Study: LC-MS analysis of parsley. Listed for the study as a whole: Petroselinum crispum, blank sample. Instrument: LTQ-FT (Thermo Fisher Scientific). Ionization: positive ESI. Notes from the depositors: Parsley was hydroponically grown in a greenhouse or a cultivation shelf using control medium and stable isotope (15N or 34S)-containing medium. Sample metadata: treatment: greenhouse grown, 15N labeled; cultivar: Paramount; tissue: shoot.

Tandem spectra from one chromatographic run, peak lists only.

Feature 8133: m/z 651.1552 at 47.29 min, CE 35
271.0411 : 100; 433.0176 : 26

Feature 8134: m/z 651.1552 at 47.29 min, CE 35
271.0945 : 100; 272.1115 : 55; 433.0798 : 25; 434.0576 : 25; 489.0963 : 4; 490.2175 : 4

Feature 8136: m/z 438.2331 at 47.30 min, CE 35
151.1600 : 41; 271.0740 : 21; 289.2328 : 34; 295.3129 : 38; 301.0295 : 26; 312.9697 : 20; 380.3810 : 28; 394.2999 : 47; 395.3195 : 100; 396.3479 : 26; 397.1117 : 33; 407.1327 : 26; 411.2350 : 20; 423.4660 : 20

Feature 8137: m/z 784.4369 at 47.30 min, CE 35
234.9521 : 13; 249.0329 : 12; 278.8871 : 12; 292.9682 : 11; 323.0392 : 14; 337.1799 : 12; 367.0352 : 11; 519.0530 : 9; 520.2045 : 16; 652.1819 : 16; 688.9128 : 9; 730.4434 : 28; 731.0468 : 100; 766.2225 : 15

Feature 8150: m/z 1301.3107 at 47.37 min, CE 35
396.9535 : 24; 766.6067 : 42; 779.0704 : 24; 1107.1306 : 32; 1257.3519 : 100; 1282.3608 : 47

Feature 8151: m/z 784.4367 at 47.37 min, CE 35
235.0441 : 16; 249.0267 : 10; 278.9609 : 12; 293.0709 : 11; 323.0397 : 10; 334.9539 : 11; 336.9541 : 8; 380.9556 : 9; 520.1878 : 8; 643.0209 : 9; 688.9479 : 8; 730.3707 : 14; 731.0681 : 100; 766.4373 : 15

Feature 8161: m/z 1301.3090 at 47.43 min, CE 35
593.3803 : 26; 699.2408 : 100; 793.4968 : 80; 860.2489 : 46; 1211.5190 : 46; 1273.5728 : 32

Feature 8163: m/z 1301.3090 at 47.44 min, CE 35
593.1766 : 28; 595.6132 : 22; 736.4374 : 22; 959.6724 : 81; 991.6451 : 48; 1007.4911 : 32; 1012.5547 : 100; 1101.5061 : 44; 1113.7869 : 42; 1125.5983 : 17; 1134.6028 : 26; 1265.3898 : 80; 1282.8589 : 30

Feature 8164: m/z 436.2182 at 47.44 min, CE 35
248.9336 : 39; 260.2344 : 65; 270.9435 : 37; 272.2338 : 78; 273.1877 : 100; 274.1349 : 54; 284.2079 : 42; 350.2863 : 52; 362.3294 : 40; 373.4576 : 43; 377.3356 : 67; 408.4201 : 38; 409.3837 : 53; 417.9888 : 87

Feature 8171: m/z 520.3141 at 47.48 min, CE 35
191.0721 : 7; 234.9518 : 9; 271.1811 : 3; 272.1553 : 4; 278.8703 : 7; 322.9352 : 5; 366.9158 : 5; 484.9841 : 100

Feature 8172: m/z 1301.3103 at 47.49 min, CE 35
667.2155 : 65; 787.2552 : 61; 905.5316 : 69; 963.0338 : 57; 1052.3137 : 65; 1063.7910 : 73; 1124.5007 : 34; 1225.5099 : 45; 1250.4252 : 100; 1256.6917 : 61; 1268.5131 : 45

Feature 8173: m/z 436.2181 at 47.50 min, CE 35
258.2636 : 29; 271.8925 : 42; 273.0333 : 29; 274.0045 : 100; 275.2635 : 35; 323.2605 : 29; 356.2909 : 33; 363.2066 : 52; 378.3203 : 40; 402.9004 : 53; 408.4361 : 54; 418.1899 : 34; 419.0091 : 61; 421.2304 : 72

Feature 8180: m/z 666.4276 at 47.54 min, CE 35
264.9667 : 3; 309.0932 : 3; 353.2029 : 3; 397.1317 : 3; 649.1168 : 100

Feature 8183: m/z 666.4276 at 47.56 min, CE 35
271.0659 : 10; 287.0724 : 8; 309.0495 : 3; 519.2383 : 4; 535.1282 : 7; 649.2065 : 100; 650.2010 : 15

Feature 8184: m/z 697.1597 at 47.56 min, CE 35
302.0982 : 7; 317.1448 : 100; 565.0312 : 58

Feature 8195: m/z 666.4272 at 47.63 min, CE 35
309.1006 : 4; 353.1172 : 5; 397.1736 : 3; 649.1824 : 100

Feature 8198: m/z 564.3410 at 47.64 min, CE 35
190.9325 : 14; 235.0253 : 15; 279.0557 : 9; 322.9899 : 8; 367.0305 : 10; 411.0039 : 7; 528.9720 : 100

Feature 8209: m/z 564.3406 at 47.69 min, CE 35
191.0141 : 16; 234.9772 : 19; 278.9085 : 13; 323.0021 : 10; 367.0024 : 10; 410.9142 : 8; 528.4782 : 18; 529.1374 : 100

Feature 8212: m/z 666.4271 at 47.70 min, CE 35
309.1964 : 4; 353.2573 : 3; 561.1889 : 3; 649.1194 : 100

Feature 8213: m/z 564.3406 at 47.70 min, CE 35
191.0687 : 9; 235.0375 : 11; 271.1548 : 13; 278.9037 : 8; 323.0005 : 6; 366.9338 : 7; 411.0410 : 5; 433.1013 : 8; 528.9661 : 100; 530.1248 : 9

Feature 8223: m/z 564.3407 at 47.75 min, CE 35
190.9582 : 13; 234.9666 : 15; 279.0096 : 10; 323.1036 : 7; 367.1275 : 7; 410.9739 : 7; 528.9592 : 100

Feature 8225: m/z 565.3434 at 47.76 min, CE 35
191.0018 : 8; 234.9911 : 11; 278.9204 : 7; 323.0511 : 6; 366.9877 : 7; 410.9373 : 6; 528.9631 : 100; 530.1070 : 5

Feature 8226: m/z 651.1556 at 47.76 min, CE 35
271.0386 : 100; 433.0922 : 15; 519.1008 : 15

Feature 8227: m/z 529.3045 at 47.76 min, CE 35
189.0371 : 38; 191.0527 : 100; 232.9743 : 17; 235.0033 : 50; 266.9394 : 22; 277.1317 : 17; 278.9106 : 30; 367.2373 : 28; 485.3104 : 44; 487.5135 : 18; 488.2203 : 41; 493.1965 : 19; 511.2535 : 93; 512.3688 : 13

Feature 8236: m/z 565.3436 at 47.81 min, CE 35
191.0810 : 9; 235.0183 : 11; 271.1365 : 3; 278.9354 : 7; 323.0745 : 6; 366.9764 : 6; 410.9849 : 5; 486.9291 : 3; 528.9924 : 100; 530.0274 : 6

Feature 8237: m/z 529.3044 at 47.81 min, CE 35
189.0627 : 35; 191.0373 : 100; 233.0553 : 25; 235.0629 : 95; 276.9940 : 28; 279.2541 : 14; 321.2202 : 14; 323.2380 : 10; 365.2717 : 13; 367.0409 : 17; 397.2578 : 10; 485.2731 : 35; 488.1134 : 12; 511.1912 : 27

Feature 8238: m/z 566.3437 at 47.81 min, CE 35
190.9644 : 9; 192.0556 : 6; 193.0906 : 7; 235.0351 : 7; 235.9560 : 7; 237.0891 : 9; 271.1031 : 15; 272.1693 : 23; 278.8920 : 8; 280.9399 : 6; 434.0416 : 13; 529.3148 : 14; 530.1338 : 52; 530.9943 : 100

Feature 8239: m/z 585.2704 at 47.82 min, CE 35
409.2506 : 4; 449.3738 : 100; 566.6535 : 3; 567.4557 : 16

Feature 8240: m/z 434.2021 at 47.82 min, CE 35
271.0787 : 47; 272.0565 : 100

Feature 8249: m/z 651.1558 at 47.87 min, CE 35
271.0815 : 100; 272.0584 : 89; 403.1017 : 5; 404.2498 : 9; 433.0936 : 5; 434.1762 : 8; 519.2427 : 45; 520.1176 : 90; 566.0807 : 4

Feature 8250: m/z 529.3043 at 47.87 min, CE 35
189.1235 : 30; 191.0088 : 100; 235.0687 : 58; 279.1115 : 60; 323.0622 : 24; 367.2621 : 55; 409.2625 : 38; 411.2156 : 24; 485.2215 : 62; 488.2716 : 33; 493.1812 : 33; 497.2036 : 37; 501.3318 : 31; 511.2578 : 88

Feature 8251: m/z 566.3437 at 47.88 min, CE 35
190.9004 : 8; 192.0600 : 5; 234.9029 : 10; 236.0340 : 6; 271.0649 : 8; 272.1848 : 9; 278.8618 : 6; 280.0250 : 5; 368.0336 : 5; 412.0089 : 4; 434.2046 : 7; 529.1454 : 10; 530.0383 : 100; 531.0197 : 39

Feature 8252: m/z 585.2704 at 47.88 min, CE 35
409.0579 : 3; 449.2248 : 100; 567.1119 : 19

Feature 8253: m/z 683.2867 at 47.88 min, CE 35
301.0704 : 5; 467.2375 : 4; 493.1582 : 4; 511.2244 : 3; 524.3016 : 13; 525.2361 : 100; 615.3552 : 5; 633.3422 : 10; 646.6824 : 13; 647.2899 : 31; 650.4088 : 6; 651.2513 : 33; 664.2883 : 4; 665.1765 : 24

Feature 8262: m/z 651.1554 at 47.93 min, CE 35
271.0673 : 54; 272.1722 : 47; 403.1330 : 5; 404.2773 : 9; 519.0776 : 29; 520.0485 : 100

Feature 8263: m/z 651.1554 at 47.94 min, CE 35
271.1179 : 50; 272.0262 : 38; 273.0449 : 31; 403.1387 : 5; 404.1144 : 4; 405.1996 : 6; 519.0071 : 15; 520.0637 : 26; 521.0877 : 100; 567.0390 : 4

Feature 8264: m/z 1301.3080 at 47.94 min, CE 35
926.5607 : 100

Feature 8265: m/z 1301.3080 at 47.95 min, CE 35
439.9717 : 35; 991.4467 : 92; 1225.8022 : 100

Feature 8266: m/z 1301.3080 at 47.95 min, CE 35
519.1390 : 63; 520.1140 : 51; 578.7827 : 14; 650.8939 : 100; 651.8594 : 44; 734.2968 : 56; 794.2429 : 26; 960.1862 : 15; 1002.4122 : 21; 1214.6587 : 35

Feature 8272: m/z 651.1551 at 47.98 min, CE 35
271.0775 : 89; 272.0535 : 65; 403.1162 : 7; 404.2625 : 7; 434.1437 : 4; 519.1567 : 51; 520.1558 : 100; 566.1102 : 5

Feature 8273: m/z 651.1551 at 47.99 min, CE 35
271.0604 : 71; 272.1198 : 52; 273.0541 : 43; 403.1392 : 3; 405.1696 : 7; 435.1655 : 4; 519.0829 : 19; 520.2498 : 34; 521.1098 : 100; 567.2294 : 4

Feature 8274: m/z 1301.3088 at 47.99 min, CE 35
1069.3484 : 100

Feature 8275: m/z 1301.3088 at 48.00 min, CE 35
809.3453 : 34; 1125.3175 : 30; 1139.0815 : 30; 1266.1794 : 49; 1283.4938 : 100; 1284.8147 : 56

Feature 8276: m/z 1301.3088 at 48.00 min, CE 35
519.0380 : 48; 717.6036 : 48; 783.2904 : 37; 826.2164 : 46; 979.3148 : 46; 1126.7207 : 58; 1204.3224 : 35; 1241.4279 : 100; 1253.6147 : 35; 1266.0769 : 62

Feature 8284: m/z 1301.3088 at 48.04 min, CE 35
1039.6925 : 100; 1090.3998 : 85; 1213.3655 : 93

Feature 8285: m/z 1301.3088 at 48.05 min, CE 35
797.1075 : 100

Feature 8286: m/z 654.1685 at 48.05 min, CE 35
271.0715 : 83; 272.0598 : 100; 273.0852 : 66; 274.1569 : 41; 404.2037 : 3; 434.1216 : 5; 435.0674 : 6; 436.1725 : 6; 478.2076 : 4; 519.1226 : 9; 520.1374 : 30; 521.3564 : 59; 522.1425 : 94; 568.1215 : 12

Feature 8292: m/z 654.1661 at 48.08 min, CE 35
271.1027 : 77; 272.1611 : 100; 273.0902 : 62; 274.0673 : 35; 435.1420 : 5; 436.1316 : 5; 478.2360 : 5; 519.1925 : 6; 520.1569 : 24; 521.0932 : 42; 522.1306 : 86; 567.1595 : 5; 568.0451 : 8

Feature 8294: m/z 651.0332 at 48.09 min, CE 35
271.0567 : 100; 433.1290 : 6; 475.1628 : 4; 519.0898 : 57; 565.0369 : 6

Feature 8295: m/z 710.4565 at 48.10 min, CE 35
649.4276 : 100; 693.5256 : 36

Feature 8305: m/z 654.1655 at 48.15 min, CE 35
271.0398 : 77; 272.0434 : 100; 273.0892 : 63; 274.1663 : 35; 434.1244 : 4; 435.1962 : 4; 436.2052 : 4; 478.2112 : 5; 519.4125 : 8; 520.1596 : 18; 521.1182 : 40; 522.1263 : 88; 566.9916 : 4; 568.0912 : 9

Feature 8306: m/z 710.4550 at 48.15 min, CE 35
265.1605 : 26; 630.9009 : 27; 693.3038 : 100

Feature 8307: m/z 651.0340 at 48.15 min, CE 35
271.0245 : 100; 433.1381 : 4; 475.1418 : 3; 519.1395 : 59; 564.9493 : 6

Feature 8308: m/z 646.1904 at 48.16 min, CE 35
454.0079 : 100

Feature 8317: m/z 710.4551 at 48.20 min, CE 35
395.4973 : 100

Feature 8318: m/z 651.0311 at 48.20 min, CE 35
271.0712 : 100; 433.0628 : 6; 475.1052 : 4; 519.1006 : 62; 565.0803 : 6

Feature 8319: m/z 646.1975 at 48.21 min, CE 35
565.4936 : 100

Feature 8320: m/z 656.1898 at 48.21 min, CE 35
204.8578 : 13; 271.2476 : 49; 272.1741 : 57; 273.1186 : 98; 274.0869 : 25; 274.9396 : 33; 435.9056 : 17; 437.0726 : 51; 477.0391 : 20; 520.9717 : 43; 522.2314 : 28; 523.4606 : 63; 524.1724 : 100; 569.8091 : 16

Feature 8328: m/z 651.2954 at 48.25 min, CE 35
271.0254 : 100; 433.1382 : 5; 475.1133 : 3; 519.0684 : 58; 565.1695 : 6

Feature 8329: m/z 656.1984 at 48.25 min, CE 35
271.0928 : 40; 272.1826 : 63; 273.1417 : 100; 274.2150 : 61; 275.2522 : 14; 408.3569 : 9; 438.2195 : 11; 478.0869 : 13; 520.0743 : 15; 521.0507 : 13; 522.0852 : 24; 523.2501 : 13; 524.1922 : 68; 612.2589 : 14

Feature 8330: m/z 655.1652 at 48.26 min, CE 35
271.2251 : 46; 272.0907 : 71; 273.0615 : 63; 274.1478 : 22; 275.1676 : 18; 434.1102 : 8; 435.1228 : 5; 436.0350 : 5; 436.9908 : 7; 479.0523 : 5; 519.5649 : 5; 520.9269 : 33; 522.2614 : 34; 523.3056 : 100

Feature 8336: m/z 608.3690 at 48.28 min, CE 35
189.0086 : 3; 191.0054 : 18; 235.1450 : 9; 279.0347 : 7; 322.9387 : 12; 355.1086 : 3; 365.0815 : 3; 367.0029 : 6; 411.1803 : 7; 454.9544 : 7; 530.7200 : 6; 572.9142 : 100

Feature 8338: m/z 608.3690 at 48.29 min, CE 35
190.9795 : 11; 192.0419 : 7; 235.0274 : 9; 236.0336 : 8; 279.0751 : 6; 279.9304 : 8; 323.9722 : 9; 367.1292 : 5; 368.0886 : 5; 412.0801 : 4; 454.8975 : 4; 456.0313 : 4; 573.4258 : 17; 574.1667 : 100

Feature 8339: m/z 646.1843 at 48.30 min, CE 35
429.5616 : 100; 628.3693 : 65

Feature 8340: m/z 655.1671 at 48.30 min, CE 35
271.0461 : 66; 272.0994 : 100; 273.2363 : 96; 274.1827 : 44; 275.0359 : 30; 437.0195 : 11; 478.2166 : 6; 519.2542 : 6; 520.1307 : 7; 521.1721 : 55; 522.2026 : 50; 523.0512 : 87; 569.1806 : 20; 637.6030 : 7

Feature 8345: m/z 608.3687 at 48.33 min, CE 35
191.0124 : 13; 235.1066 : 15; 278.9260 : 12; 323.1009 : 7; 367.0931 : 11; 411.1375 : 7; 455.1003 : 5; 530.8370 : 3; 572.9977 : 100

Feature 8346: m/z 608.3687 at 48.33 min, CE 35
190.9111 : 7; 192.2239 : 6; 235.2752 : 10; 236.0755 : 9; 279.3309 : 4; 280.0588 : 7; 322.9734 : 8; 323.7914 : 4; 364.7841 : 3; 368.1823 : 14; 456.0562 : 4; 573.4993 : 24; 574.1335 : 100; 591.1901 : 3

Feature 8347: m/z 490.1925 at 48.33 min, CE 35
215.0433 : 54; 416.1107 : 100; 445.3084 : 37; 461.9577 : 37

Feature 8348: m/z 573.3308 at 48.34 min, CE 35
190.9075 : 27; 235.2584 : 100; 277.2699 : 20; 279.2251 : 31; 321.2301 : 22; 409.3645 : 11; 411.1644 : 27; 454.9818 : 22; 513.2867 : 23; 555.2556 : 69

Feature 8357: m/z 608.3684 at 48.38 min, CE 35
191.0459 : 17; 234.9858 : 20; 278.9560 : 13; 323.0667 : 8; 367.0444 : 11; 410.9526 : 8; 454.9553 : 7; 572.4127 : 13; 573.0414 : 100

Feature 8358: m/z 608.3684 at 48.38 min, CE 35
190.9118 : 12; 192.0003 : 8; 235.0394 : 13; 236.0774 : 10; 278.8955 : 6; 279.9877 : 9; 323.9210 : 6; 367.1188 : 6; 368.1697 : 7; 412.0793 : 7; 456.1021 : 6; 532.0002 : 4; 573.4152 : 24; 574.0733 : 100

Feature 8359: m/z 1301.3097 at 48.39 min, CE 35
1269.3618 : 100

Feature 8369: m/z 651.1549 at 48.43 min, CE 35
271.1166 : 100; 272.0954 : 55; 432.9926 : 4; 434.0953 : 5; 476.1674 : 4; 519.1201 : 36; 520.1947 : 59; 566.0131 : 7

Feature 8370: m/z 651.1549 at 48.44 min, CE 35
271.0322 : 100; 272.0700 : 68; 273.1543 : 60; 435.2037 : 6; 477.0519 : 5; 519.0634 : 17; 520.0878 : 29; 521.0856 : 100; 567.1404 : 10

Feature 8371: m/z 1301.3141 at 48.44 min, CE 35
1137.1260 : 100

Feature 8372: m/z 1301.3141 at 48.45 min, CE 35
585.3244 : 24; 651.2137 : 43; 918.4351 : 100; 1024.2144 : 14; 1063.4757 : 27; 1179.8645 : 30

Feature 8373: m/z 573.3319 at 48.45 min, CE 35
189.1871 : 15; 191.0312 : 98; 205.0454 : 15; 215.1632 : 38; 235.0044 : 100; 271.1467 : 13; 278.8115 : 65; 366.8947 : 50; 409.0125 : 18; 411.0900 : 42; 450.9277 : 23; 527.1458 : 25; 530.4734 : 15; 531.1574 : 18

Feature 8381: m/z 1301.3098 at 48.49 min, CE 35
451.2215 : 38; 519.2334 : 57; 651.1295 : 99; 782.8274 : 100; 1121.7938 : 85

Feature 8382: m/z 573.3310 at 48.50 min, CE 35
188.8914 : 27; 190.9470 : 100; 233.1508 : 23; 235.0833 : 71; 252.8208 : 11; 279.0200 : 33; 367.0519 : 42; 397.4216 : 18; 408.8120 : 15; 500.9788 : 11; 529.5275 : 14; 531.0811 : 27; 541.0878 : 40; 545.3007 : 45

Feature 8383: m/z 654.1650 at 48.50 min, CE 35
271.0942 : 69; 272.0790 : 100; 273.0736 : 51; 274.1420 : 36; 434.1528 : 3; 436.1360 : 5; 478.2747 : 4; 519.3148 : 6; 520.2570 : 23; 521.2047 : 34; 522.1121 : 81; 567.2225 : 5; 568.1627 : 8

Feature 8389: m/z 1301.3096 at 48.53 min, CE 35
635.4709 : 56; 1035.9304 : 23; 1125.6631 : 32; 1257.2358 : 21; 1270.1057 : 28; 1283.6489 : 100

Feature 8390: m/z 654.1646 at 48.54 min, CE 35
270.9716 : 72; 272.0880 : 95; 273.0820 : 54; 274.1378 : 35; 435.1122 : 4; 436.1599 : 5; 478.2108 : 4; 519.2034 : 5; 520.1083 : 23; 521.1436 : 32; 522.1208 : 100; 568.1497 : 11

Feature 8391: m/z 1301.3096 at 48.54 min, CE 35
827.4868 : 100

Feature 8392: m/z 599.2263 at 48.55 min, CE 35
253.1368 : 19; 271.1081 : 14; 417.2180 : 29; 435.2397 : 100; 453.2640 : 13; 455.1115 : 3; 555.3648 : 4

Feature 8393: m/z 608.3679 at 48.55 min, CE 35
191.0365 : 8; 193.1189 : 8; 234.9520 : 12; 236.0285 : 5; 237.0493 : 13; 279.0355 : 5; 280.0706 : 5; 280.9870 : 8; 325.0341 : 6; 367.0587 : 5; 369.0908 : 8; 532.8525 : 5; 574.3965 : 26; 575.0809 : 100

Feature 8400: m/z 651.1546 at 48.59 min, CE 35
271.0344 : 100; 432.9958 : 5; 475.1476 : 4; 519.0850 : 59; 565.0528 : 6

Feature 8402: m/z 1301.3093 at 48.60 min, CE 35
501.5233 : 30; 1240.6592 : 23; 1258.9446 : 83; 1285.4905 : 100; 1289.6166 : 81

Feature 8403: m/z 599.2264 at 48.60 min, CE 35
253.2063 : 24; 271.1011 : 18; 417.1940 : 39; 435.1796 : 100; 453.2061 : 20; 455.1348 : 5; 555.1976 : 7

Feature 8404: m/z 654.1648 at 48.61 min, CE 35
271.0745 : 79; 272.0844 : 100; 273.0378 : 70; 274.1279 : 34; 434.0853 : 5; 436.1780 : 6; 478.1900 : 4; 519.2271 : 8; 520.1509 : 25; 521.1134 : 40; 522.1182 : 96; 568.1299 : 12; 610.2411 : 3; 636.0255 : 4

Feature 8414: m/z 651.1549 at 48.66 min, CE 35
271.0197 : 100; 433.0297 : 5; 475.1854 : 4; 519.0688 : 58; 565.0359 : 6

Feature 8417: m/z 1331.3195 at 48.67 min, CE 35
729.2622 : 74; 1241.4320 : 100; 1258.0288 : 64
